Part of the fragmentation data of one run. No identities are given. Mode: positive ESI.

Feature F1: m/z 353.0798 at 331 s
x=184.111; ab=22
x=212.106; ab=58
x=268.097; ab=999
x=269.101; ab=166
x=286.107; ab=84
x=298.076; ab=67
x=299.080; ab=30
x=305.079; ab=54
x=314.086; ab=284
x=315.086; ab=50
x=316.086; ab=234
x=317.093; ab=29
x=319.097; ab=64
x=328.102; ab=376
x=329.103; ab=38
x=333.114; ab=101
x=334.097; ab=392
x=335.100; ab=83
x=342.073; ab=26
x=342.118; ab=343
x=343.118; ab=52
x=346.095; ab=21

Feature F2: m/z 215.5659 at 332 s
x=56.969; ab=56
x=77.039; ab=67
x=84.997; ab=51
x=103.006; ab=150
x=105.034; ab=70
x=121.017; ab=84
x=184.113; ab=999
x=185.118; ab=122
x=190.050; ab=60
x=196.111; ab=48
x=197.015; ab=71
x=212.107; ab=828
x=213.111; ab=161

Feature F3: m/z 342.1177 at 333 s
x=105.033; ab=170
x=106.037; ab=22
x=163.076; ab=181
x=184.111; ab=55
x=212.107; ab=100
x=213.116; ab=22
x=268.097; ab=999
x=269.100; ab=154
x=270.103; ab=27
x=286.109; ab=78
x=298.073; ab=79
x=305.082; ab=37
x=314.088; ab=188
x=316.086; ab=172
x=317.088; ab=32
x=319.098; ab=47
x=328.103; ab=233
x=329.099; ab=32
x=333.114; ab=60
x=334.096; ab=337
x=335.102; ab=51
x=342.115; ab=209

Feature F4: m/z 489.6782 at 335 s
x=268.098; ab=306
x=269.102; ab=47
x=298.076; ab=22
x=305.083; ab=61
x=314.087; ab=240
x=315.087; ab=31
x=316.084; ab=62
x=319.098; ab=146
x=328.101; ab=551
x=329.104; ab=55
x=333.114; ab=347
x=333.347; ab=21
x=334.100; ab=132
x=342.118; ab=999
x=343.120; ab=129
x=344.115; ab=32
x=378.087; ab=22
x=388.107; ab=74
x=390.108; ab=23
x=489.679; ab=73

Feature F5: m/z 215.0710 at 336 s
x=56.968; ab=65
x=103.007; ab=122
x=105.034; ab=130
x=121.015; ab=82
x=139.027; ab=107
x=156.080; ab=87
x=179.005; ab=80
x=184.113; ab=999
x=185.115; ab=113
x=196.111; ab=105
x=197.012; ab=82
x=212.108; ab=980
x=213.107; ab=91

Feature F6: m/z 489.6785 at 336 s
x=149.059; ab=25
x=215.023; ab=23
x=268.097; ab=230
x=269.100; ab=43
x=286.107; ab=31
x=305.085; ab=54
x=314.087; ab=184
x=316.086; ab=47
x=319.099; ab=98
x=328.102; ab=441
x=329.111; ab=26
x=333.113; ab=246
x=334.099; ab=90
x=335.099; ab=30
x=342.118; ab=999
x=343.124; ab=123
x=344.117; ab=23
x=360.067; ab=24
x=388.109; ab=92
x=390.102; ab=31
x=487.058; ab=25
x=489.683; ab=61

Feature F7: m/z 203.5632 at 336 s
x=184.112; ab=999

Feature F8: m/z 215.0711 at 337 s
x=103.004; ab=151
x=105.034; ab=140
x=121.020; ab=104
x=156.081; ab=93
x=160.994; ab=128
x=179.001; ab=116
x=184.113; ab=931
x=185.116; ab=216
x=196.112; ab=97
x=197.010; ab=128
x=212.108; ab=999
x=213.114; ab=116

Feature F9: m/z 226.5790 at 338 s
x=56.969; ab=195
x=103.011; ab=188
x=105.033; ab=434
x=184.113; ab=999
x=190.046; ab=239
x=212.109; ab=889
x=213.111; ab=395

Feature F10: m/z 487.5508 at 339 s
x=105.033; ab=47
x=179.002; ab=35
x=197.008; ab=29
x=215.023; ab=42
x=267.056; ab=39
x=268.099; ab=239
x=269.100; ab=45
x=285.066; ab=24
x=305.081; ab=44
x=314.089; ab=243
x=316.080; ab=57
x=319.098; ab=67
x=328.103; ab=368
x=333.113; ab=263
x=333.345; ab=60
x=334.099; ab=123
x=337.111; ab=24
x=342.118; ab=999
x=343.118; ab=73
x=388.105; ab=109
x=390.102; ab=58
x=391.076; ab=31

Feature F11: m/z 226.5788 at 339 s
x=105.031; ab=205
x=184.112; ab=664
x=185.116; ab=200
x=212.107; ab=999
x=213.113; ab=184

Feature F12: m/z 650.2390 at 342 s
x=336.121; ab=999
x=337.107; ab=680
x=338.109; ab=112

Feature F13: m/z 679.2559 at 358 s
x=337.036; ab=24
x=337.105; ab=416
x=338.113; ab=64
x=365.136; ab=999
x=366.139; ab=225
x=367.142; ab=31

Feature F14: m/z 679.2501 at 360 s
x=336.120; ab=39
x=337.048; ab=31
x=337.104; ab=526
x=338.109; ab=96
x=339.110; ab=48
x=365.070; ab=27
x=365.136; ab=999
x=366.140; ab=245
x=367.132; ab=36

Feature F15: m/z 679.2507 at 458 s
x=337.105; ab=499
x=338.110; ab=102
x=339.110; ab=27
x=365.136; ab=999
x=366.141; ab=245
x=367.143; ab=32

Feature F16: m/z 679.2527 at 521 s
x=337.105; ab=580
x=338.109; ab=66
x=339.098; ab=22
x=365.136; ab=999
x=366.141; ab=177
x=367.144; ab=43

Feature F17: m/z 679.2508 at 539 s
x=108.087; ab=25
x=117.090; ab=32
x=175.135; ab=23
x=337.104; ab=520
x=338.107; ab=110
x=365.136; ab=999
x=366.140; ab=246
x=367.138; ab=47
x=677.403; ab=22

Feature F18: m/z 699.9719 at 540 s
x=337.106; ab=142
x=384.325; ab=69
x=698.465; ab=62
x=699.978; ab=999

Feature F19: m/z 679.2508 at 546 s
x=175.134; ab=25
x=337.105; ab=483
x=338.108; ab=88
x=364.357; ab=67
x=365.136; ab=999
x=365.365; ab=23
x=366.139; ab=206
x=367.141; ab=23
x=381.386; ab=276
x=382.388; ab=98
x=645.630; ab=423
x=646.630; ab=130
x=663.635; ab=51
x=677.415; ab=40

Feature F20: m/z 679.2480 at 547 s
x=337.105; ab=359
x=338.110; ab=76
x=364.357; ab=64
x=365.136; ab=999
x=366.138; ab=181
x=381.384; ab=261
x=382.388; ab=59
x=645.629; ab=295
x=646.631; ab=89
x=663.643; ab=25
x=677.402; ab=51

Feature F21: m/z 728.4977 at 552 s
x=337.107; ab=59
x=728.494; ab=999

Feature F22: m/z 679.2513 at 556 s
x=337.105; ab=358
x=338.103; ab=84
x=365.137; ab=999
x=366.140; ab=252
x=381.355; ab=59
x=645.629; ab=54

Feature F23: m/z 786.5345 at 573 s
x=337.101; ab=88
x=786.539; ab=999

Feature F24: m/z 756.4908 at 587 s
x=755.471; ab=54
x=756.400; ab=60
x=756.489; ab=999

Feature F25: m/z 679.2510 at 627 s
x=288.880; ab=99
x=337.106; ab=444
x=338.105; ab=96
x=365.135; ab=999
x=366.143; ab=168
x=677.406; ab=150

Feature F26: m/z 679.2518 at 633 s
x=190.904; ab=55
x=288.878; ab=82
x=290.881; ab=41
x=337.106; ab=489
x=338.106; ab=71
x=365.137; ab=999
x=366.141; ab=166
x=677.416; ab=106

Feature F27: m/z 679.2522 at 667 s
x=288.880; ab=37
x=290.875; ab=37
x=337.103; ab=449
x=338.109; ab=118
x=365.137; ab=999
x=366.136; ab=161
x=677.405; ab=74

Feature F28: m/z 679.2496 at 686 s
x=288.884; ab=67
x=337.104; ab=466
x=338.105; ab=121
x=365.136; ab=999
x=366.141; ab=274
x=677.414; ab=103

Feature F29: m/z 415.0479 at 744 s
x=105.034; ab=304
x=106.036; ab=45
x=149.060; ab=999
x=150.063; ab=86
x=150.984; ab=149
x=168.993; ab=42
x=194.976; ab=39
x=195.011; ab=76
x=210.992; ab=24
x=212.985; ab=114
x=220.990; ab=26
x=230.995; ab=68
x=239.000; ab=185
x=240.002; ab=46
x=257.010; ab=58
x=265.015; ab=46
x=266.997; ab=26
x=281.033; ab=21
x=283.026; ab=277
x=284.031; ab=43
x=343.030; ab=26
x=415.054; ab=29

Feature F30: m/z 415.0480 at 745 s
x=105.033; ab=306
x=106.037; ab=20
x=149.059; ab=999
x=150.064; ab=99
x=150.983; ab=110
x=168.994; ab=47
x=177.000; ab=21
x=195.012; ab=79
x=196.015; ab=24
x=212.984; ab=123
x=220.991; ab=39
x=230.994; ab=65
x=239.001; ab=181
x=240.002; ab=22
x=257.010; ab=22
x=265.015; ab=47
x=283.027; ab=253
x=284.031; ab=40
x=415.048; ab=22

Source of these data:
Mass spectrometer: maXis
Preparation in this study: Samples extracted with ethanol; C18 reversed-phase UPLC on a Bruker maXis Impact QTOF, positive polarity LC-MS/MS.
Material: standard mix
Method: C18 RP-UPLC maXis Impact positive mode
Run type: standard
Repository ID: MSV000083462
